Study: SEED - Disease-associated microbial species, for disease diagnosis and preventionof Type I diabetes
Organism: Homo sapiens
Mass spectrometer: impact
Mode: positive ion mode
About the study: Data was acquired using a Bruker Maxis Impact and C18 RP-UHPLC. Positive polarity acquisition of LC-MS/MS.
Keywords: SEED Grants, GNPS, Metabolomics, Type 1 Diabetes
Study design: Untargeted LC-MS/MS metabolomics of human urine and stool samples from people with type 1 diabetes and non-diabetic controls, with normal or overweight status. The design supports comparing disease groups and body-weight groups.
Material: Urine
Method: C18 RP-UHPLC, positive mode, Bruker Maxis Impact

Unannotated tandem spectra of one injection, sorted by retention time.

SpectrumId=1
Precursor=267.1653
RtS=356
# mz;INTENSITY %
81.071;10
95.089;6
105.074;7
107.089;6
109.104;5
135.083;6
145.105;6
147.122;5
159.122;5
160.995;20
179.006;39
183.124;6
197.018;98
215.030;100
249.149;5
267.165;49

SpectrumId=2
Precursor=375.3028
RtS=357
# mz;INTENSITY %
81.072;8
93.072;9
95.089;15
105.037;23
105.073;12
107.089;21
109.104;13
119.089;17
121.105;18
133.106;23
135.121;29
145.106;10
147.122;28
149.065;100
149.137;18
150.068;8
159.122;12
161.138;26
163.154;10
173.138;9
175.154;17
187.154;9
189.170;9
195.146;10
201.171;12
215.187;19
243.219;8
247.178;13
261.194;9
275.210;8
321.269;8
337.264;9
339.283;8
355.276;11
357.292;56
358.294;12

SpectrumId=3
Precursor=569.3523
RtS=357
# mz;INTENSITY %
95.090;10
105.037;15
109.104;10
121.105;12
135.121;14
147.123;10
149.064;19
149.137;13
161.137;12
215.187;12
274.115;11
300.130;23
307.138;18
308.144;11
314.147;21
327.153;9
328.163;16
354.183;15
355.188;100
355.690;54
356.193;10
357.291;88
358.295;25
363.186;47
363.685;20
364.191;40
364.695;16
372.192;42
372.692;22
373.198;17
413.251;23
431.263;42
432.265;12
449.273;44
450.276;15
467.286;25

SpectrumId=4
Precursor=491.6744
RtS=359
# mz;INTENSITY %
105.037;42
106.040;4
149.065;66
150.068;7
160.996;2
179.008;4
197.019;8
215.030;12
267.063;7
273.088;2
285.075;9
334.109;100
335.112;13
345.077;4
371.094;14
372.097;3
389.105;10
390.109;2
475.124;33
476.128;9
477.129;2

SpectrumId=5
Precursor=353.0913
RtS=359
# mz;INTENSITY %
81.073;33
93.073;35
95.088;45
105.073;45
107.089;73
109.105;62
119.090;78
121.105;63
131.090;19
133.105;93
135.121;79
145.106;35
147.122;100
149.138;57
159.122;52
161.138;74
163.153;32
173.139;30
175.155;48
177.134;20
185.138;21
187.154;33
189.171;28
195.145;26
201.170;40
211.157;36
215.187;94
221.160;30
229.167;18
229.203;24
235.179;19
243.219;21
247.178;56
261.196;38
275.213;19
337.264;22

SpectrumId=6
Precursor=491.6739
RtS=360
# mz;INTENSITY %
105.037;40
106.040;4
149.065;62
150.068;7
160.997;2
179.008;4
197.019;7
215.030;10
267.064;6
273.088;3
285.075;9
334.109;100
335.111;14
336.106;2
345.077;4
371.094;14
372.097;3
389.105;9
390.108;2
475.124;31
476.127;9

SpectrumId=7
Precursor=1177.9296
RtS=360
# mz;INTENSITY %
339.281;5
357.292;100
358.295;25
359.299;3
375.303;18
376.306;5
767.610;3
785.622;13
786.625;7

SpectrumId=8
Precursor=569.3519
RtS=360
# mz;INTENSITY %
105.036;15
107.090;13
109.105;8
135.122;9
147.122;9
149.064;29
149.136;9
161.139;11
195.058;7
274.114;11
280.115;9
287.123;7
300.130;14
308.144;8
314.145;7
328.162;24
328.665;9
334.108;11
354.179;31
354.680;15
355.189;41
355.688;19
357.291;36
358.293;11
363.185;100
363.687;52
364.191;20
364.694;8
372.191;98
372.692;42
373.196;17
413.255;13
431.263;16
447.258;19
449.272;18
467.287;9

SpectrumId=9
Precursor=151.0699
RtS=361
# mz;INTENSITY %
77.041;26
78.045;2
95.052;33
96.056;3
105.038;100
106.041;14
149.065;17

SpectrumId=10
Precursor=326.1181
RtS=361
# mz;INTENSITY %
77.041;4
95.052;5
105.037;81
106.040;6
149.064;100
150.068;7
181.041;7
199.052;14
200.053;3
207.056;3
225.069;9
226.069;2
269.096;2
303.081;6

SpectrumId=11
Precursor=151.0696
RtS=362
# mz;INTENSITY %
77.041;27
78.044;2
95.052;35
96.055;3
105.038;100
106.041;14
149.064;14

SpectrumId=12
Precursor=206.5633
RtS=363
# mz;INTENSITY %
77.041;20
84.964;3
95.051;20
96.056;3
105.037;100
106.042;5
117.005;8
147.988;3
150.101;3
160.995;25
163.029;3
179.005;50
184.008;3
187.123;4
189.057;3
196.972;3
197.018;100
198.023;6
201.090;3
202.019;4

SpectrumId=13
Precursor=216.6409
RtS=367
# mz;INTENSITY %
77.039;9
78.045;3
95.053;8
105.037;71
106.039;8
110.978;4
117.005;4
131.006;6
141.023;6
144.064;4
153.029;7
157.023;4
159.036;3
160.996;21
163.019;3
171.037;11
175.029;5
179.007;50
186.114;4
189.048;9
193.042;9
197.017;76
198.023;6
201.048;4
203.067;6
207.056;6
215.028;100

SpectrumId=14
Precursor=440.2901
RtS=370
# mz;INTENSITY %
85.104;3
95.088;3
98.986;3
109.104;3
123.120;2
155.014;7
173.025;3
225.227;3
268.271;17
269.272;3
299.267;100
300.270;21
355.227;9
356.227;2
373.237;28
374.242;6
391.247;8

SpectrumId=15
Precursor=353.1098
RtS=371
# mz;INTENSITY %
79.057;3
81.071;2
95.088;3
107.086;2
145.106;2
217.081;3
229.081;3
233.085;100
234.089;9
247.091;2
261.110;2
261.229;2
296.266;2
325.214;3
337.213;10
338.215;2
351.224;9
351.312;3

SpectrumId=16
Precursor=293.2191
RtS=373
# mz;INTENSITY %
81.036;8
81.072;10
91.056;6
93.072;8
95.052;48
95.088;8
105.038;5
105.073;4
107.052;7
107.088;4
109.105;5
117.071;6
119.089;8
131.086;6
133.105;7
135.085;5
145.106;6
147.084;7
147.120;4
149.100;13
151.116;100
152.119;10
159.121;4
163.115;14
165.133;6
177.132;6
180.139;4
197.017;5
215.029;11
223.139;9
247.215;5
250.223;4
275.207;5
278.220;17
291.198;10
293.219;12

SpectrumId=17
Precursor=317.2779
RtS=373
# mz;INTENSITY %
67.057;3
81.073;9
83.088;4
93.072;3
95.088;15
97.103;4
105.036;39
105.073;3
106.042;4
107.088;4
109.104;9
119.089;5
121.104;4
123.121;4
133.106;5
135.120;2
141.132;3
147.121;3
149.064;100
149.136;3
150.067;9
155.147;4
161.136;3

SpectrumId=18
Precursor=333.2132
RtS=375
# mz;INTENSITY %
83.087;2
105.036;33
106.040;2
109.103;5
149.064;100
150.067;15
151.069;2
157.104;2
215.029;6
215.064;2
231.095;3
233.076;2
247.090;4
318.213;3
331.194;4
333.212;13

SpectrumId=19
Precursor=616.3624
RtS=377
# mz;INTENSITY %
106.067;2
122.063;9
134.063;2
140.075;10
152.074;14
170.085;6
188.097;40
189.101;4
206.107;11
220.044;8
227.135;2
276.071;3
284.303;3
294.081;7
302.314;5
313.282;100
314.286;17
315.287;2
337.113;5
351.133;3
478.002;2
514.310;11
515.311;5
529.325;2
532.319;30
533.320;10
540.021;5
558.034;3
562.335;5
580.342;7
581.343;2
598.352;2
613.380;3
613.424;5
614.383;3
614.422;3

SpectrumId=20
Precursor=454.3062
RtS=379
# mz;INTENSITY %
85.103;7
89.063;3
95.088;14
97.102;4
107.089;5
109.104;7
119.090;3
121.104;3
125.100;3
133.102;4
135.121;9
137.136;5
145.105;5
147.118;4
149.135;5
155.016;6
161.135;5
163.154;5
201.169;4
203.185;4
217.164;3
239.245;6
257.256;5
282.287;6
299.267;5
313.283;100
314.287;18
405.172;10
406.178;5
423.185;7
424.184;5
439.342;6
451.281;7
451.364;4
452.288;5
452.362;6

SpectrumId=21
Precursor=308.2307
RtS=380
# mz;INTENSITY %
95.089;3
105.072;4
107.087;3
109.032;4
109.104;7
121.105;4
123.048;15
131.086;3
134.098;4
136.936;4
138.130;4
163.118;4
164.112;43
165.116;4
166.126;6
178.127;14
179.112;7
192.142;28
193.128;100
194.130;15
195.108;5
204.141;3
207.142;8
242.196;5
245.081;3
247.211;4
262.228;5
263.211;4
270.191;5
277.140;3
288.205;6
289.235;4
290.216;11
291.292;10
292.237;4
306.219;8

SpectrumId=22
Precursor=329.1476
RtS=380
# mz;INTENSITY %
91.056;4
105.036;31
106.040;3
109.068;2
119.052;48
120.055;3
128.112;2
131.052;3
149.063;100
150.066;5
154.943;2
156.142;3
159.039;2
163.079;65
164.081;8
172.954;2
190.971;2
209.070;2
215.024;2
227.066;2
247.210;2
311.198;6
327.259;8

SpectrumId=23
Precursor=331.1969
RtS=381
# mz;INTENSITY %
91.057;4
95.088;2
105.036;32
106.039;5
119.052;35
135.048;7
136.051;2
149.063;100
150.067;9
163.080;47
164.080;3
193.128;2
209.074;2
218.122;2
245.075;2
311.198;6
329.211;6
331.199;20

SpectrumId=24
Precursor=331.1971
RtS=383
# mz;INTENSITY %
91.054;3
95.087;3
105.036;32
106.039;3
119.052;12
121.102;2
125.100;2
135.047;17
149.064;100
150.067;7
156.139;2
163.080;17
191.061;3
193.127;4
247.090;2
311.198;15
329.211;9
331.198;38

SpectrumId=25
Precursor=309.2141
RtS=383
# mz;INTENSITY %
81.036;3
95.089;3
105.037;3
109.031;2
123.047;12
151.079;2
165.096;56
166.099;5
179.112;8
193.128;100
194.131;10
263.207;2
291.202;4
293.186;2

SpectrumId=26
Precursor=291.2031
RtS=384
# mz;INTENSITY %
81.073;5
83.089;7
91.056;8
93.072;9
95.052;10
95.089;9
105.071;11
107.088;15
109.030;6
109.104;11
119.087;5
123.047;15
133.103;10
135.085;8
149.099;7
151.115;16
153.024;6
157.021;6
159.121;6
163.119;6
165.096;100
166.100;8
169.085;5
172.957;8
179.112;17
179.147;15
189.049;6
190.964;7
193.127;50
194.133;5
215.028;6
245.075;8
245.116;12
263.089;6
275.162;8
291.206;13

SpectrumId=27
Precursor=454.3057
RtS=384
# mz;INTENSITY %
95.088;2
98.986;3
109.104;2
155.014;8
173.025;2
216.069;3
239.243;3
282.286;15
283.290;4
313.283;100
314.287;23
315.291;3

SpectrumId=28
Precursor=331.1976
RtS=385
# mz;INTENSITY %
77.042;2
79.058;2
95.088;3
105.037;31
106.041;4
109.106;3
135.048;27
136.052;5
149.063;100
150.068;8
161.062;2
172.960;3
189.121;2
190.968;3
193.132;2
209.079;3
245.072;2
263.090;3
289.105;2
293.183;3
311.194;20
312.201;3
329.209;18
331.198;35

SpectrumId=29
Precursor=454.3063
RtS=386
# mz;INTENSITY %
95.088;3
98.986;3
109.104;2
155.015;9
173.025;3
239.244;4
282.288;17
283.289;4
313.283;100
314.287;24
315.289;3

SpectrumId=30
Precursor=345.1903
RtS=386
# mz;INTENSITY %
91.055;2
95.087;2
105.036;25
121.104;2
131.088;1
149.065;2
154.944;2
163.079;15
184.081;2
215.050;9
216.055;2
224.086;2
233.061;13
284.303;6
287.164;2
289.125;48
290.129;6
329.203;2
333.223;2
343.201;2
343.234;2
345.191;100

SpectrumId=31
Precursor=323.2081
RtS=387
# mz;INTENSITY %
109.008;10
137.003;100
155.014;14
211.078;4

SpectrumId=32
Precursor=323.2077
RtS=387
# mz;INTENSITY %
98.986;3
109.007;12
137.004;100
138.006;4
155.015;11
156.993;3
211.079;3

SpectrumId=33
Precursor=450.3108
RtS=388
# mz;INTENSITY %
81.072;3
84.083;3
93.073;2
95.086;5
98.987;7
109.104;5
121.103;2
123.121;3
136.935;3
154.946;3
155.015;10
172.957;4
190.968;3
228.988;6
239.244;4
278.292;54
279.296;16
282.289;17
296.304;13
297.308;5
313.283;100
314.289;4
326.280;3
376.272;3
387.166;5
405.173;7
406.179;2
419.192;4
423.185;6
430.378;2
432.300;3
437.201;3
447.285;7
448.302;2
448.373;2
450.311;8

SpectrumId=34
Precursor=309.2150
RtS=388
# mz;INTENSITY %
81.072;4
91.056;4
93.072;3
95.063;4
95.088;12
97.104;3
105.036;14
105.072;6
107.088;6
109.030;4
109.104;4
119.089;3
123.048;4
133.105;4
135.121;4
146.098;3
149.065;6
149.099;4
161.133;3
163.079;10
165.096;100
166.100;10
179.114;15
192.144;10
193.127;7
205.164;5
215.025;4
245.195;4
261.211;3
289.210;8
291.290;10
293.184;3
307.167;6
307.226;7
307.320;11
309.212;5

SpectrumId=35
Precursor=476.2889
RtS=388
# mz;INTENSITY %
95.088;4
109.104;4
120.969;4
125.099;3
135.120;3
149.065;3
149.134;3
161.139;3
165.095;17
176.998;5
195.006;4
197.135;6
313.283;17
314.291;4
339.294;4
351.146;4
369.152;16
387.163;41
388.169;7
389.163;3
405.174;100
406.181;16
407.178;7
415.247;4
423.183;42
424.187;7
430.253;3
433.245;49
434.247;10
438.357;4
455.364;4
456.364;7
473.298;8
473.361;6
474.370;23
476.284;4

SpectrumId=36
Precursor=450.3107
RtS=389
# mz;INTENSITY %
81.072;5
93.072;2
95.086;2
98.988;4
109.103;4
119.090;3
123.121;3
136.936;2
143.091;2
149.066;2
154.129;2
155.015;12
263.091;3
278.292;100
279.295;19
280.299;2
282.288;5
296.303;33
297.305;5
313.283;23
326.276;3
376.273;6
387.160;3
401.176;2
405.171;13
419.193;8
420.189;3
423.188;5
431.374;3
432.303;6
437.203;4
447.285;6
447.330;5
448.289;3
448.309;4
450.312;19

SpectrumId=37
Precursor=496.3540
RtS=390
# mz;INTENSITY %
86.098;3
95.088;2
104.110;30
109.103;2
125.003;6
165.096;2
184.079;100
185.081;8
258.117;4
261.116;4
313.283;6
325.286;3
478.346;4
493.335;7
494.337;5
494.410;4
496.353;22

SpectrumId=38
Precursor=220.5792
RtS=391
# mz;INTENSITY %
77.041;15
95.053;15
95.088;5
105.037;93
106.044;7
117.006;6
150.987;9
160.996;30
176.980;5
179.006;53
197.018;78
198.022;7
199.053;6
214.991;5
215.029;100
216.038;9

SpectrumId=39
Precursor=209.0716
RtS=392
# mz;INTENSITY %
56.967;4
77.041;14
84.961;5
95.052;18
105.036;100
106.044;3
117.003;4
147.987;4
149.064;21
160.995;19
179.007;33
184.008;3
197.018;60
199.064;3
203.064;3

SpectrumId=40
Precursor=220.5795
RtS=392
# mz;INTENSITY %
77.041;12
95.052;15
105.037;72
106.040;4
117.005;8
147.986;2
150.990;4
160.996;14
168.998;2
179.007;45
180.015;3
184.007;3
197.018;66
198.022;5
199.049;3
215.029;100
216.030;4
217.030;2
217.080;3
